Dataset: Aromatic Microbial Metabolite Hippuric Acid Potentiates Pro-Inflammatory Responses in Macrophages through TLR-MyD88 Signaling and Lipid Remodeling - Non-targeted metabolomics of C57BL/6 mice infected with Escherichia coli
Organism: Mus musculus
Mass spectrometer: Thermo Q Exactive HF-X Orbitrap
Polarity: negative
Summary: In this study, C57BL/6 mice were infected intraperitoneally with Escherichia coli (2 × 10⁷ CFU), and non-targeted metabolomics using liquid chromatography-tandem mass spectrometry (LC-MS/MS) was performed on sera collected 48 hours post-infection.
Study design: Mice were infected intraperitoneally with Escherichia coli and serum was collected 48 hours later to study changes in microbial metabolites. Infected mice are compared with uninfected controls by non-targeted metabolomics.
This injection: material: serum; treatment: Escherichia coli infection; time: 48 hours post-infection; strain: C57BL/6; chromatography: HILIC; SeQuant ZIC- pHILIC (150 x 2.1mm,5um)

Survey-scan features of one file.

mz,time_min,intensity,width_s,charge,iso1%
130.0873,6.20,3.3e7,18,-,-
94.9806,6.20,1.6e7,8,-,-
94.9807,6.23,1.6e7,5,-,-
94.9806,6.29,1.6e7,5,-,-
166.0543,6.35,1.1e7,9,-,-
94.9806,6.36,1.8e7,7,-,-
173.0568,6.36,6.4e6,17,-,-
163.0613,6.40,3.8e6,5,-,-
93.0346,6.42,4.3e6,6,-,-
632.1740,6.44,8.9e6,95,-,-
130.0873,6.46,2.1e7,9,-,-
94.9806,6.46,1.8e7,8,-,-
163.0613,6.48,5.7e6,5,-,-
166.0544,6.53,9.6e6,20,-,-
96.9698,6.53,9.0e6,5,-,-
173.0568,6.55,5.7e6,5,-,-
94.9806,6.59,1.8e7,8,-,-
98.9669,6.61,5.6e6,8,-,-
94.9807,6.63,1.7e7,5,-,-
96.9698,6.63,1.7e7,7,-,-
94.9807,6.67,1.8e7,23,-,-
173.0568,6.72,2.1e7,11,1,7
96.9698,6.78,3.7e7,8,-,-
162.8392,6.78,8.0e6,9,-,-
160.8422,6.78,7.7e6,9,-,-
98.9669,6.80,1.4e7,14,-,-
259.1301,6.82,3.6e6,9,1,11
135.0299,6.84,6.9e6,11,-,-
208.9348,6.84,6.3e6,12,-,-
179.0561,6.84,5.8e6,5,1,8
98.9668,6.87,1.6e7,5,-,-
96.9698,6.91,4.5e7,7,-,-
135.0299,6.91,1.6e7,5,-,-
149.0455,6.91,4.2e6,9,1,5
162.8391,6.95,3.8e6,4,-,-
98.9668,6.97,1.9e7,4,-,-
135.0299,6.99,3.4e7,6,1,4
243.0624,6.99,8.7e6,11,1,10
203.0827,6.99,6.2e6,9,1,10
208.9347,7.00,8.6e6,10,-,-
246.0574,7.00,3.7e6,19,-,-
210.9317,7.02,4.1e6,12,-,-
96.9698,7.04,5.9e7,9,-,-
96.9697,7.10,6.3e7,9,1,1
166.0543,7.10,5.1e6,7,-,-
210.9317,7.10,4.7e6,12,-,-
96.9698,7.12,6.4e7,4,1,1
650.1403,7.12,2.3e7,25,1,38
116.0717,7.14,1.2e7,3,-,-
96.9698,7.15,6.2e7,7,-,-
116.0716,7.17,1.5e7,6,-,-
88.0404,7.17,5.7e6,8,1,3
131.0462,7.17,5.6e6,8,1,3
167.0229,7.17,3.7e6,7,1,5
98.9668,7.19,1.9e7,7,-,-
94.9806,7.19,1.7e7,15,-,-
116.0717,7.21,2.3e7,5,1,5
166.0543,7.21,7.3e6,5,-,-
116.0717,7.25,2.2e7,10,1,5
165.0405,7.27,4.0e6,6,1,5
94.9806,7.34,2.1e7,12,-,-
166.0543,7.34,9.4e6,7,-,-
135.0299,7.40,2.7e7,3,1,4
135.0300,7.44,2.3e7,5,1,4
166.0543,7.46,9.3e6,6,-,-
167.0210,7.62,7.3e7,7,1,6
335.0497,7.64,2.4e7,11,1,11
94.9806,7.66,2.2e7,20,-,-
197.8081,7.66,4.5e6,6,-,-
180.0666,7.76,4.6e6,5,-,-
166.0544,7.81,7.5e6,9,-,-
94.9806,7.85,2.1e7,12,-,-
180.0667,7.85,8.7e6,6,1,9
190.0940,7.85,5.2e6,7,-,-
195.0510,7.91,7.0e7,6,1,3
94.9806,7.93,2.1e7,15,-,-
219.1755,7.93,3.6e6,18,-,-
157.0367,7.94,4.0e7,8,1,4
196.0543,7.94,5.5e6,6,-,-
195.0510,7.98,8.4e7,9,1,6
165.0405,8.15,6.8e6,9,1,5
166.0543,8.15,6.8e6,15,-,-
308.0989,8.17,1.2e7,11,1,12
275.0233,8.26,3.9e6,6,-,-
94.9806,8.30,2.1e7,22,-,-
275.0234,8.38,9.4e6,9,1,11
361.0076,8.38,4.5e6,8,1,7
89.0244,8.42,3.9e6,9,-,-
93.0346,8.42,3.6e6,9,-,-
124.0073,8.43,1.0e8,5,-,-
126.0030,8.43,4.6e6,3,-,-
215.0329,8.43,4.5e6,12,1,5
94.9806,8.45,1.8e7,4,-,-
113.0244,8.45,6.0e6,10,-,-
195.0510,8.45,5.2e6,12,-,-
79.9573,8.45,4.2e6,4,-,-
239.1151,8.49,6.3e6,11,1,11
118.0509,8.49,4.3e6,7,-,-
89.0244,8.49,4.1e6,4,-,-
93.0345,8.51,3.7e6,8,-,-
